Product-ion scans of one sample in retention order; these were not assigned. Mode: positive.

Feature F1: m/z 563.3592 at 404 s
563.3610 100
89.0572 58
177.1125 53
133.0881 41
561.3967 38
165.0939 31
560.6694 21
561.3400 19
124.0831 16
199.1225 15
461.2611 14
144.0740 14
155.1007 13
113.0628 12
213.1660 12
271.2657 12
454.1936 12
146.1038 11

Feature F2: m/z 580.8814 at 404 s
579.3559 100
574.3811 82
521.3122 64
133.0864 54
461.2893 50
177.1111 46
144.0721 40
210.1127 40
221.1143 35
577.3120 34
577.4178 33
577.3544 32
519.3214 30
576.1393 30
102.0711 27
401.2625 27
569.3232 27
447.9733 24

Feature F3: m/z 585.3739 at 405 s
585.3761 100
582.3320 28
582.8927 21
583.3658 15
522.3088 12
133.0839 9
583.4031 9
254.1513 8
575.3530 8
574.3746 8
166.0909 7
144.0754 7
177.1157 7
462.2752 7
341.2440 7
399.1647 6
320.6875 6
165.0969 5

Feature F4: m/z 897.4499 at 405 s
897.4512 100
837.4429 28
895.4780 26
895.5839 25
838.4240 17
777.4010 16
597.3441 15
717.3895 14
778.3900 14
477.2866 13
595.3577 13
340.2296 13
253.9148 13
839.5190 11
191.1459 11
620.0804 11
779.7744 11
894.5225 11

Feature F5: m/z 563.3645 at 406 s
563.3619 100
560.8744 23
89.0577 15
561.3933 13
133.0862 13
561.3271 9
177.1112 9
254.1342 7
552.3695 7
166.0914 7
210.1176 7
188.0945 6
240.8128 6
552.8832 6
560.8251 6
367.2634 5
199.1198 5
117.0916 5

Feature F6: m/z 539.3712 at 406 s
177.1120 100
537.2530 95
89.0596 70
539.3698 66
531.3464 58
528.3766 54
439.2539 52
298.1667 50
102.0681 49
210.1156 46
530.3502 45
530.8661 45
537.2952 42
315.2873 42
166.0866 40
463.2503 37
439.2007 36
265.1454 35

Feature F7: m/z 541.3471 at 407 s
541.3477 100
89.0587 14
538.8695 12
133.0847 10
530.8522 9
530.3632 8
539.3800 8
221.1361 7
177.1105 6
254.1403 6
538.8252 6
539.5768 6
276.1523 5
144.0748 5
166.0898 4
289.1574 4
345.2475 4
399.3249 4

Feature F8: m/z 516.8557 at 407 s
89.0582 100
516.8546 75
117.0910 59
508.3456 58
186.1258 54
210.1185 50
133.0861 42
508.8477 42
232.1323 36
406.2428 30
333.1864 28
177.1088 28
188.0980 28
515.3484 28
283.1782 27
157.1018 25
369.8304 24
505.8580 22

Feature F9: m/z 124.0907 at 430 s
124.0858 100
123.0916 10
123.9986 5
124.0280 3

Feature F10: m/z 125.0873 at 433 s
125.0843 100
107.0691 18
83.0593 11

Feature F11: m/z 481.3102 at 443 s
481.3063 100
283.2614 36
133.0829 11
89.0567 8
117.0908 6
188.1021 5
144.0585 5
239.2366 5
284.2625 4
177.1136 4
144.0790 3
85.1034 3
373.2039 3
80.0526 3
136.0685 3
479.3342 3
195.1799 3
315.7330 3

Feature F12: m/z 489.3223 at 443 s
489.3224 100
133.0843 22
89.0590 20
478.3377 10
177.1113 8
221.1335 7
487.3338 7
166.0881 7
283.2624 6
478.8381 6
373.2156 5
188.1070 5
479.3315 5
199.1228 4
232.1324 4
486.8446 4
315.2468 4
87.0793 3

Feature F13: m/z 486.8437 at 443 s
478.3352 100
478.8376 75
89.0583 74
210.1158 65
166.0879 61
232.1299 61
457.3330 50
276.1592 46
373.2069 46
141.1658 45
177.1136 45
188.1035 45
437.2356 45
373.7121 44
80.0554 39
351.1993 36
485.3400 36
133.0881 34

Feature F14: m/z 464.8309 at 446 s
456.3183 100
188.1015 88
133.0840 74
351.1936 60
456.8182 58
232.1204 53
89.0572 47
177.1096 42
297.2587 34
299.0630 33
351.7060 33
440.7822 33
199.1301 30
119.0985 29
348.7229 29
97.0879 28
91.0745 27
165.0930 27

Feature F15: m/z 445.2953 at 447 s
445.2950 100
155.0986 11
177.1100 9
443.3253 7
124.0795 6
221.1387 6
232.1300 5
113.1349 5
175.0924 5
89.0613 5
133.0838 5
434.3008 5
85.1048 5
283.2657 5
123.1084 4
353.7117 4
248.0674 4
153.0372 4

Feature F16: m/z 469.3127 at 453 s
469.3146 100
467.2642 4
335.8830 4
133.0882 3
222.1830 3
242.2447 3
280.1405 3
187.0549 2
231.0765 2
261.8295 2
177.0802 2
466.4039 2
195.9328 2
405.2974 2
166.0849 2
328.1586 2
448.3373 2
239.1526 2

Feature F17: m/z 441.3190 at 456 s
441.3153 100
287.1457 7
439.5117 6
233.1828 5
87.0442 4
241.0623 3
383.3090 3
379.8920 3
397.2032 3
95.0828 3
141.0335 3
336.2017 3
423.3257 3
427.6874 3
439.1052 3
192.9994 3
282.1609 2

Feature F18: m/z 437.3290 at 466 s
98.9828 100
155.0959 8
175.1124 7
178.1167 7
257.1846 6
204.1744 5
215.0035 5
290.1368 5
267.1758 5
316.2010 5
435.2067 5
399.2730 4
435.2453 4

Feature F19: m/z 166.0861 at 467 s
124.0853 100
84.0430 17
148.0847 5
124.0398 5
113.0359 4

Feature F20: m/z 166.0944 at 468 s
124.0871 100
166.0964 75
83.0595 9
125.0707 6
149.0781 4
121.0797 4

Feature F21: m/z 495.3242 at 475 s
495.3235 100
311.2957 74
312.2989 22
133.0852 21
177.1104 17
89.0601 15
98.9831 7
313.2972 6
89.0245 4
221.1515 4
127.1574 3
212.1961 3
479.4156 3
284.8272 3
87.0442 3
271.1479 2
493.4482 2

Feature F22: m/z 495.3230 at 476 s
495.3224 100
311.2950 43
312.2953 8
133.0833 7
98.9807 6
89.0635 4
436.3690 3
310.3282 3
485.3213 3
177.1092 3
492.3398 3
267.1592 3
203.1816 3
299.2169 3
436.2698 3
492.8127 3
254.1407 2
85.1002 2

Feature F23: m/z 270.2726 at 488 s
252.2719 100
229.2260 80
255.1187 63
98.0974 57

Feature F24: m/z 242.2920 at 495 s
99.1149 100
134.0664 60
165.0627 60

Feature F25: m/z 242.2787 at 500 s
242.2825 100
85.0993 20
140.9644 7
168.0392 7
171.9966 7
198.2160 6
153.1007 5
183.0761 5
200.8913 4
213.8938 4
226.1375 4

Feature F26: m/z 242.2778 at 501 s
85.0976 100
159.0520 39
201.0724 37
183.1532 35

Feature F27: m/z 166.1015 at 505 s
124.0866 100
83.0599 6
84.0416 6
125.0682 6
138.0767 6
148.0829 5

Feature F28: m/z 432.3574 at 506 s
98.9828 100
432.3586 49
191.1078 38
192.1115 20
430.2973 13
151.0747 11
267.1689 10
120.0865 9
193.1189 7
141.1250 7
197.0237 7
389.2348 7
164.0805 7
281.1094 6
159.1158 6
223.1557 6
166.0909 6
194.9935 6

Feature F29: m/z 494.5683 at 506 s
494.5686 100
98.9838 17
185.1541 8
370.1703 8
171.1116 7
296.8181 7
267.1751 6
447.0999 6
153.0007 6
435.3602 6
85.0276 6
301.1604 6
397.3692 5
435.2986 5
449.8164 5
479.2528 5
355.1741 5
362.1920 5

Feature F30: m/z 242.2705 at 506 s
85.0994 100
208.8828 55

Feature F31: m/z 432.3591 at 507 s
98.9834 100
432.3582 57
191.1054 56
189.0918 18
164.0801 17
192.1117 14
267.1664 13
152.0791 9
151.0738 9
263.8291 8
217.1209 8
93.9488 7
190.0992 7
414.3444 7
221.1307 6
203.1032 6
127.1097 6
163.1103 6

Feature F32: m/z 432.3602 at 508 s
98.9834 100
190.0985 17
192.1080 14
191.1072 9
376.2924 8
173.0936 7
135.1112 7
189.0977 6
149.1281 6
138.8858 6
349.8268 6
198.9837 6
265.0710 6
319.1378 6
327.3212 6
228.9974 5
167.0712 5
213.0072 5

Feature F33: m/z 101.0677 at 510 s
101.0699 100
100.0744 24
100.0509 12
100.9400 5

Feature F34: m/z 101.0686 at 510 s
101.0705 100
100.0766 39
100.1088 11

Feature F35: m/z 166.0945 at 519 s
166.0962 100
124.0848 70
127.0532 7
148.0899 7
84.0419 6
122.0570 4
122.0463 3
123.8342 3

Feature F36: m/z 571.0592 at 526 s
282.2810 100
569.4421 62
563.4070 61
215.1436 60
567.8746 54
165.0911 52
300.2927 42
568.5234 41
137.1095 39
248.1554 39
179.1194 35
152.0105 28
131.0675 28
192.1240 28
190.8970 27
266.1762 27
186.1231 25
247.1412 25

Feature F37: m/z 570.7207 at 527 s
570.7156 100
282.2832 42
247.7794 39
286.8560 38
487.3352 38
568.5613 37
144.0658 31
533.5089 31
567.8940 30
433.2798 28
137.1105 27
522.1201 27
233.0482 26
311.3120 26
357.2909 26
568.5275 26
133.0812 24
567.3870 22

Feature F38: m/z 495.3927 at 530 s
98.9825 100
267.1695 32
435.3571 29
457.3406 19
436.3568 9
89.0584 7
116.9918 6
453.3519 6
268.1779 6
438.2288 5
458.3425 5
98.9421 4
361.2881 4
268.1315 3
147.0154 3
233.2237 3
377.1978 3

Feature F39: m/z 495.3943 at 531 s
98.9833 100
435.3636 26
267.1681 24
116.9940 9
457.3448 7
436.3638 7

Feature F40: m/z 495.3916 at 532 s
98.9833 100
435.3573 17
267.1716 11
457.3400 11
116.9926 3

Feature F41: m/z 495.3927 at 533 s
98.9830 100
435.3604 30
267.1674 21
457.3398 10
268.1743 6
116.9916 6
436.3601 5
493.5403 4

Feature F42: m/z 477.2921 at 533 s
98.9833 100
267.1717 17
435.3582 17
436.3629 6
268.1791 5

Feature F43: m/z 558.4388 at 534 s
124.0855 100
126.0631 13
98.9824 12
125.0832 11
137.1075 9
123.0908 9
244.1611 6
235.1601 4
165.0896 4
125.0588 4
186.1274 4
115.0733 4
126.0910 4
435.3565 3
555.2613 3
301.2920 3

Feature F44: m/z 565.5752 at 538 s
282.2766 100
310.3102 85
117.0891 50
175.1317 43
309.3288 31
98.9842 24
146.1116 20
563.3696 20
563.4028 19
300.2909 17
299.3102 16
283.2814 16
135.0760 16
108.0854 14
213.1086 12
233.1738 11
487.8105 11
158.1274 10

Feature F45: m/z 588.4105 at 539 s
175.1313 100
255.1561 88
305.8737 88
282.7331 86
585.4810 81
565.4714 78
155.1213 76
585.7435 72
115.0898 66
153.1124 62
246.1738 62
533.2617 60
586.0479 59
188.1317 55
301.2016 55
310.2986 55
586.4576 55
115.0729 53

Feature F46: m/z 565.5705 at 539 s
282.2775 100
310.3117 87
565.5710 74
117.0883 33
281.2915 31
283.2799 30
175.1314 28
233.1755 25
328.3453 21
299.3079 20
311.3143 18
108.0851 17
327.3314 15
98.9837 15
204.1535 14
563.3762 13
134.0699 12
293.2223 11

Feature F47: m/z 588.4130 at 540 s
585.3933 100
186.1220 71
340.2326 68
310.3049 66
522.2841 62
154.1178 57
273.1846 57
551.4127 55
586.3900 54
99.0806 52
207.1215 49
81.0312 48
151.1212 46
169.1616 43
117.0889 42
274.1797 42
276.1827 42
331.1915 42

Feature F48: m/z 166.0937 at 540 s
166.0960 100
124.0858 69
148.0856 13
125.0679 5
94.0652 4
83.0623 4
123.0658 3
126.0910 3
84.0472 3

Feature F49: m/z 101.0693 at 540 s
101.0701 100
97.5102 4

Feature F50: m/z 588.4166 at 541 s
117.0885 100
273.6959 44
377.1895 38
585.3201 38
584.5175 37
82.0369 36
235.1578 35
152.0836 34
313.1102 31
506.8665 31
130.9165 29
154.1007 29
153.1148 28
196.0012 25
197.1146 25
356.2516 25
150.0339 24
251.0393 24

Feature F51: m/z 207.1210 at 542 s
207.1239 100
165.1119 71
124.0844 28
166.0931 26
148.0853 12
150.0623 12
84.0422 10
125.0676 10
164.0907 8
83.0589 6
124.0448 6
101.0614 4

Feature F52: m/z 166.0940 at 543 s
166.0967 100
124.0864 86
84.0436 12
125.0807 8
148.0833 7
108.0418 4
85.0391 4
148.1152 3
84.0287 3
126.0648 3
142.9646 3

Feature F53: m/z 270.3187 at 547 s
117.0571 100
85.0983 69
254.2551 57
215.1071 48
156.0156 44
186.0967 44
199.1522 43
83.0805 41
211.0933 39
191.0777 34
207.9435 31
230.1393 31

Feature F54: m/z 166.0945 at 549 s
166.0960 100
124.0866 54
125.0771 9
84.0467 7
107.0601 2
148.0844 2
126.0847 2
83.0590 2

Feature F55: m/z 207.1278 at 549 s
165.1133 100
148.0855 51
166.0984 26
189.0786 19
83.0625 19
110.0839 16
167.1021 14
124.0867 12
149.0916 12
108.0779 10
136.0563 9
172.0955 7

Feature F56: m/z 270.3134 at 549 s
251.1948 100
193.1522 81
230.1370 72
101.0743 69
226.0311 69
228.2344 62
252.2631 59
232.1286 56

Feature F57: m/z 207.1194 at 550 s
207.1230 100
165.1125 30
150.0652 19
148.0851 19
166.0947 15
124.0867 12
84.0430 10
98.9987 7
149.0794 6
168.0752 6
190.0931 6
189.1647 5
125.0737 4
189.0989 4

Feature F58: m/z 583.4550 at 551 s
583.4543 100
98.9841 12
581.9116 11
117.0899 9
165.0882 8
315.9622 8
581.4174 7
581.3638 6
100.0839 6
436.3649 6
581.2794 6
155.1114 5
581.2459 5
181.9705 5
501.9886 5
580.5476 5
104.0427 5
280.2587 5

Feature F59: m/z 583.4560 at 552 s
583.4512 100
581.4038 32
581.5470 17
310.3200 12
80.9377 10
412.8168 10
198.9095 9
581.8947 9
151.0948 8
211.9176 8
561.6752 8
175.1338 8
367.2722 8
381.1634 8
148.0843 8
233.1831 8
296.2908 8
147.0475 7

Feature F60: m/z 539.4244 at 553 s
282.2797 100
539.4299 78
98.9810 34
281.2966 29
283.2773 23
537.5290 15
299.3055 14
537.3018 12
300.2857 12
537.4456 11
536.5958 11
479.3188 10
81.0305 9
537.2684 9
214.9840 9
263.0964 8
371.0949 8
198.9070 8

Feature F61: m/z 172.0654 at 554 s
130.0604 100
172.0691 44
113.0333 10
130.0247 7
153.0613 6
113.0681 6

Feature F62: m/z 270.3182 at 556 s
270.3148 100
150.9896 4
252.1933 4
99.1176 4
100.1117 3
136.0600 3
159.0607 3
211.0544 3
228.1436 3
111.1144 2
212.0994 2
252.2299 2
157.0536 2

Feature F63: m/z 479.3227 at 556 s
98.9833 100
479.3237 75
435.3560 22
477.3220 10
267.1656 10
432.3526 9
124.9343 8
311.1306 6
151.0121 6
83.0857 5
436.3572 5
99.1163 5
127.1444 4
165.0929 4
151.0993 4
285.2636 4
116.9901 4
255.0769 4

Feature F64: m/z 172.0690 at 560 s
130.0600 100
172.0687 23

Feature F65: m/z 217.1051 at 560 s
217.1039 100
177.1139 12
200.2012 10
202.0503 6
174.0884 6

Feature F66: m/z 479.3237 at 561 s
98.9832 100
479.3266 58
435.3592 20
267.1722 18
436.3618 8
248.8260 7
148.0509 6
476.3619 6
311.1435 5
116.9949 5
360.2302 4
476.2823 4
476.4763 4
437.3713 4
87.0441 4
432.3598 4
477.3801 4
222.1288 3

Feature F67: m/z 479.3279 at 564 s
479.3232 100
98.9834 68
124.9345 11
116.9934 9
311.1360 8
477.3187 7
267.1682 6
97.9879 6
436.3566 6
435.3599 5
87.0357 5
218.0696 5
100.9712 5
312.1393 5
211.0734 5
419.2463 5
85.1001 4
313.2634 4

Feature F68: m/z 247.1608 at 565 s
124.0863 100
125.0900 15
148.0845 7
202.1345 6
107.0575 5
107.9681 5
206.1249 4
245.1603 4
150.1009 4
190.1150 3

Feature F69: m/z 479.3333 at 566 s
98.9823 100
267.1703 39
436.3657 24
435.3590 21
124.9321 20
476.2728 16
311.1324 15
158.9635 13
309.1569 11
89.0568 10
330.1578 10
115.9882 9
436.4283 9
135.0502 9
226.0395 9
147.9977 8
476.4875 8
308.9564 7

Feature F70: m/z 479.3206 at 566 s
479.3243 100
98.9815 75
267.1706 22
124.9370 13
311.1351 12
435.3632 9
173.1308 7
133.0971 7
191.2462 7
116.9920 7
477.1891 6
312.1415 6
302.8193 6
453.9977 6
308.1921 6
184.8920 5
268.1681 5
465.3988 5

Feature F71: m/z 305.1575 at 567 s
305.1551 100
212.2333 10
303.1899 10
303.1406 8
303.1070 7
184.8858 6
289.2564 5
91.0561 5
134.0711 5
262.1521 4
265.1494 4
139.0356 4

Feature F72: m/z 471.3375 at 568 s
469.3248 100
367.9020 56
147.0155 51
411.3201 51
267.1666 46
303.1595 46
468.8112 41
468.4072 36
260.9961 34
151.0101 31
201.1426 31
469.1783 31
256.8976 29
376.8987 29
432.9760 29
190.9685 27
288.0869 27
307.2235 27

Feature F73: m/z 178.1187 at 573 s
178.1209 100
119.0474 28
120.0795 4
136.0732 4
138.0669 4
149.0819 3
135.0192 3
120.0535 3
161.0661 3

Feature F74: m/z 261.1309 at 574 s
261.1295 100
220.0678 7
176.1154 7
200.1942 4
178.8738 4
218.1421 4
190.1303 4
198.0158 4
201.1001 4
203.0568 4

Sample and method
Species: Homo sapiens
Mass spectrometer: maXis impact HD
Sample: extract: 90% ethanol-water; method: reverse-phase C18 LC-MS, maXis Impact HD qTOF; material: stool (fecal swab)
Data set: American Gut Phase 1 - Metabolomics
